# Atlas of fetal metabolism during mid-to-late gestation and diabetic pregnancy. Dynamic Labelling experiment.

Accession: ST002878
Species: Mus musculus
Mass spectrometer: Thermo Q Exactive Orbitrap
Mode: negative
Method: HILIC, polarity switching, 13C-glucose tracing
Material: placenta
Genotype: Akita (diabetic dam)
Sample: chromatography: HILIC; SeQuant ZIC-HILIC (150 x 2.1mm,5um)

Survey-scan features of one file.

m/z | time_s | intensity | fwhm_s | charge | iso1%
392.012 | 493 | 5.4e4 | 17 | - | -
355.932 | 493 | 5.3e4 | 17 | - | -
103.002 | 493 | 4.0e4 | 27 | - | -
276.083 | 493 | 3.5e4 | 17 | - | -
144.044 | 493 | 3.4e4 | 98 | - | -
752.022 | 493 | 3.4e4 | 13 | - | -
496.116 | 493 | 3.2e4 | 17 | - | -
503.998 | 493 | 2.9e4 | 13 | - | -
177.966 | 493 | 2.5e4 | 20 | - | -
329.054 | 493 | 2.4e4 | 20 | - | -
368.050 | 493 | 2.2e4 | 30 | - | -
111.055 | 493 | 1.5e4 | 59 | - | -
241.959 | 497 | 1.3e5 | 20 | - | -
105.018 | 497 | 9.9e4 | 20 | - | -
231.026 | 497 | 9.0e4 | 16 | - | -
141.008 | 497 | 7.2e4 | 20 | - | -
316.043 | 497 | 5.3e4 | 19 | - | -
399.045 | 497 | 4.7e4 | 17 | - | -
228.061 | 497 | 4.3e4 | 17 | - | -
78.960 | 497 | 3.7e4 | 16 | - | -
318.986 | 497 | 3.6e4 | 17 | - | -
313.003 | 497 | 3.6e4 | 33 | - | -
163.023 | 497 | 3.2e4 | 26 | - | -
323.061 | 497 | 2.3e4 | 17 | - | -
181.979 | 497 | 2.3e4 | 13 | - | -
148.042 | 497 | 1.9e4 | 16 | - | -
422.970 | 500 | 1.6e5 | 13 | - | -
138.979 | 500 | 1.3e5 | 26 | - | -
140.916 | 500 | 1.2e5 | 23 | - | -
297.954 | 500 | 1.1e5 | 13 | - | -
326.988 | 500 | 1.1e5 | 16 | - | -
622.067 | 500 | 1.1e5 | 16 | - | -
439.084 | 500 | 1.1e5 | 13 | - | -
520.947 | 500 | 7.0e4 | 13 | - | -
140.015 | 500 | 5.9e4 | 30 | - | -
542.928 | 500 | 5.4e4 | 13 | - | -
370.030 | 500 | 5.1e4 | 13 | - | -
663.046 | 500 | 3.5e4 | 13 | - | -
361.918 | 500 | 3.5e4 | 13 | - | -
335.964 | 500 | 3.4e4 | 10 | - | -
325.076 | 500 | 3.1e4 | 16 | - | -
302.064 | 500 | 2.6e4 | 16 | - | -
444.952 | 500 | 2.5e4 | 13 | - | -
144.110 | 500 | 2.5e4 | 968 | - | -
266.087 | 503 | 1.5e5 | 19 | - | -
357.946 | 503 | 1.4e5 | 16 | - | -
379.928 | 503 | 1.3e5 | 20 | - | -
133.006 | 503 | 1.2e5 | 23 | - | -
303.934 | 503 | 6.3e4 | 30 | - | -
260.124 | 503 | 6.0e4 | 20 | - | -
273.156 | 503 | 4.4e4 | 20 | - | -
369.020 | 503 | 4.0e4 | 13 | - | -
348.969 | 503 | 4.0e4 | 20 | - | -
78.960 | 503 | 2.5e4 | 16 | - | -
399.902 | 503 | 2.4e4 | 17 | - | -
355.040 | 503 | 2.4e4 | 13 | - | -
308.991 | 506 | 1.2e5 | 9 | - | -
274.024 | 506 | 1.1e5 | 9 | - | -
72.992 | 506 | 8.6e4 | 26 | - | -
252.972 | 506 | 7.2e4 | 20 | - | -
154.995 | 506 | 7.0e4 | 20 | - | -
477.905 | 506 | 6.1e4 | 17 | - | -
499.886 | 506 | 5.8e4 | 20 | - | -
371.018 | 506 | 5.6e4 | 13 | - | -
386.968 | 506 | 5.3e4 | 20 | - | -
455.923 | 506 | 4.0e4 | 13 | - | -
131.035 | 506 | 3.4e4 | 95 | - | -
401.910 | 506 | 3.2e4 | 23 | - | -
200.942 | 506 | 1.5e4 | 16 | - | -
423.892 | 506 | 1.4e4 | 13 | - | -
314.904 | 510 | 1.8e5 | 16 | - | -
230.996 | 510 | 1.6e5 | 17 | - | -
285.048 | 510 | 1.6e5 | 17 | - | -
356.998 | 510 | 1.6e5 | 16 | - | -
746.281 | 510 | 1.5e5 | 17 | 1 | 30
336.886 | 510 | 1.5e5 | 20 | - | -
254.912 | 510 | 1.5e5 | 23 | - | -
238.976 | 510 | 1.1e5 | 13 | - | -
136.961 | 510 | 1.0e5 | 26 | - | -
308.056 | 510 | 9.9e4 | 30 | - | -
316.953 | 510 | 9.3e4 | 16 | - | -
434.862 | 510 | 8.7e4 | 16 | - | -
232.129 | 510 | 8.5e4 | 16 | - | -
296.122 | 510 | 7.0e4 | 16 | - | -
456.845 | 510 | 6.2e4 | 20 | - | -
158.924 | 510 | 6.2e4 | 29 | - | -
318.876 | 510 | 6.1e4 | 23 | - | -
292.922 | 510 | 6.0e4 | 17 | - | -
445.016 | 510 | 5.8e4 | 17 | - | -
98.972 | 510 | 5.4e4 | 26 | - | -
254.936 | 510 | 4.9e4 | 13 | - | -
334.879 | 510 | 4.7e4 | 13 | - | -
356.860 | 510 | 4.4e4 | 13 | - | -
196.894 | 510 | 4.0e4 | 13 | - | -
314.879 | 510 | 3.8e4 | 13 | - | -
476.956 | 510 | 3.4e4 | 16 | - | -
597.863 | 510 | 3.3e4 | 13 | - | -
619.845 | 510 | 2.7e4 | 13 | - | -
258.038 | 510 | 1.7e4 | 16 | - | -
521.868 | 510 | 1.6e4 | 16 | - | -
279.566 | 513 | 1.8e5 | 20 | 2 | 21
236.902 | 513 | 1.5e5 | 23 | - | -
378.980 | 513 | 1.0e5 | 23 | - | -
261.037 | 513 | 9.3e4 | 16 | - | -
220.899 | 513 | 8.8e4 | 30 | - | -
238.909 | 513 | 6.8e4 | 33 | - | -
336.061 | 513 | 6.2e4 | 13 | - | -
387.116 | 513 | 3.8e4 | 16 | - | -
396.852 | 513 | 3.5e4 | 20 | - | -
276.894 | 513 | 3.2e4 | 26 | - | -
340.857 | 513 | 3.2e4 | 20 | - | -
422.023 | 513 | 3.1e4 | 20 | - | -
196.928 | 513 | 2.9e4 | 54 | - | -
358.868 | 513 | 2.5e4 | 23 | - | -
478.826 | 513 | 2.3e4 | 13 | - | -
576.803 | 513 | 2.2e4 | 13 | - | -
489.991 | 513 | 2.1e4 | 20 | - | -
380.850 | 513 | 2.0e4 | 13 | - | -
298.876 | 513 | 1.8e4 | 20 | - | -
156.011 | 513 | 1.8e4 | 78 | - | -
349.020 | 516 | 1.7e5 | 16 | - | -
260.891 | 516 | 9.7e4 | 30 | - | -
582.120 | 516 | 6.4e4 | 16 | - | -
467.032 | 516 | 6.2e4 | 17 | - | -
158.943 | 516 | 5.0e4 | 57 | - | -
348.025 | 516 | 5.0e4 | 13 | - | -
117.006 | 516 | 4.7e4 | 20 | - | -
202.118 | 516 | 4.6e4 | 20 | - | -
610.163 | 516 | 4.2e4 | 16 | - | -
274.954 | 516 | 3.2e4 | 16 | - | -
300.884 | 516 | 3.1e4 | 34 | - | -
348.954 | 516 | 2.8e4 | 13 | - | -
167.943 | 516 | 2.6e4 | 58 | - | -
498.938 | 516 | 2.6e4 | 16 | - | -
190.971 | 516 | 2.6e4 | 16 | - | -
286.012 | 516 | 2.3e4 | 68 | - | -
208.097 | 516 | 1.2e4 | 16 | - | -
313.968 | 520 | 8.0e4 | 30 | - | -
392.941 | 520 | 6.7e4 | 17 | - | -
315.964 | 520 | 3.5e4 | 13 | - | -
235.990 | 523 | 1.6e5 | 20 | - | -
320.066 | 523 | 9.3e4 | 13 | - | -
143.045 | 523 | 5.8e4 | 20 | - | -
199.000 | 523 | 5.7e4 | 20 | - | -
602.059 | 523 | 3.3e4 | 13 | - | -
624.040 | 523 | 3.1e4 | 13 | - | -
336.999 | 523 | 2.4e4 | 23 | - | -
230.125 | 523 | 2.3e4 | 13 | - | -
721.095 | 523 | 2.1e4 | 17 | - | -
277.032 | 526 | 1.9e5 | 13 | - | -
395.062 | 526 | 1.6e5 | 13 | - | -
228.048 | 526 | 1.4e5 | 17 | - | -
360.010 | 526 | 1.4e5 | 14 | - | -
125.023 | 526 | 1.3e5 | 17 | - | -
320.996 | 526 | 1.2e5 | 13 | - | -
241.029 | 526 | 1.0e5 | 17 | - | -
282.033 | 526 | 9.9e4 | 13 | - | -
205.051 | 526 | 7.2e4 | 17 | - | -
526.064 | 526 | 7.1e4 | 17 | - | -
285.018 | 526 | 6.6e4 | 17 | - | -
177.039 | 526 | 6.5e4 | 17 | - | -
295.965 | 526 | 5.3e4 | 44 | - | -
302.985 | 526 | 4.5e4 | 14 | - | -
135.033 | 526 | 3.1e4 | 23 | - | -
398.129 | 526 | 2.8e4 | 40 | - | -
338.987 | 526 | 2.8e4 | 17 | - | -
138.986 | 526 | 2.7e4 | 24 | - | -
331.071 | 526 | 2.6e4 | 107 | - | -
177.033 | 526 | 2.6e4 | 13 | - | -
175.945 | 526 | 1.7e4 | 30 | - | -
160.961 | 526 | 1.6e4 | 23 | - | -
126.904 | 526 | 1.5e4 | 625 | - | -
117.018 | 530 | 1.5e5 | 21 | - | -
146.044 | 530 | 1.4e5 | 14 | - | -
221.011 | 530 | 1.1e5 | 17 | - | -
141.018 | 530 | 1.0e5 | 17 | - | -
99.007 | 530 | 9.9e4 | 17 | - | -
444.090 | 530 | 8.7e4 | 17 | - | -
438.983 | 530 | 7.9e4 | 14 | - | -
228.995 | 530 | 7.4e4 | 27 | - | -
605.191 | 530 | 7.1e4 | 58 | 1 | 29
113.023 | 530 | 7.0e4 | 24 | - | -
159.028 | 530 | 6.7e4 | 14 | - | -
154.061 | 530 | 6.7e4 | 31 | - | -
157.010 | 530 | 5.3e4 | 24 | - | -
644.179 | 530 | 4.9e4 | 24 | - | -
97.028 | 530 | 4.6e4 | 27 | - | -
144.044 | 530 | 3.8e4 | 72 | - | -
222.061 | 530 | 3.7e4 | 14 | - | -
539.137 | 530 | 3.6e4 | 21 | - | -
173.008 | 530 | 3.5e4 | 59 | - | -
312.171 | 530 | 3.4e4 | 48 | - | -
326.187 | 530 | 2.9e4 | 55 | - | -
324.093 | 530 | 2.5e4 | 24 | - | -
118.050 | 530 | 2.5e4 | 44 | - | -
645.101 | 530 | 2.2e4 | 14 | - | -
122.031 | 530 | 1.3e4 | 44 | - | -
125.096 | 530 | 1.3e4 | 24 | - | -
535.035 | 533 | 1.8e5 | 21 | 1 | 15
425.128 | 533 | 1.7e5 | 27 | 1 | 19
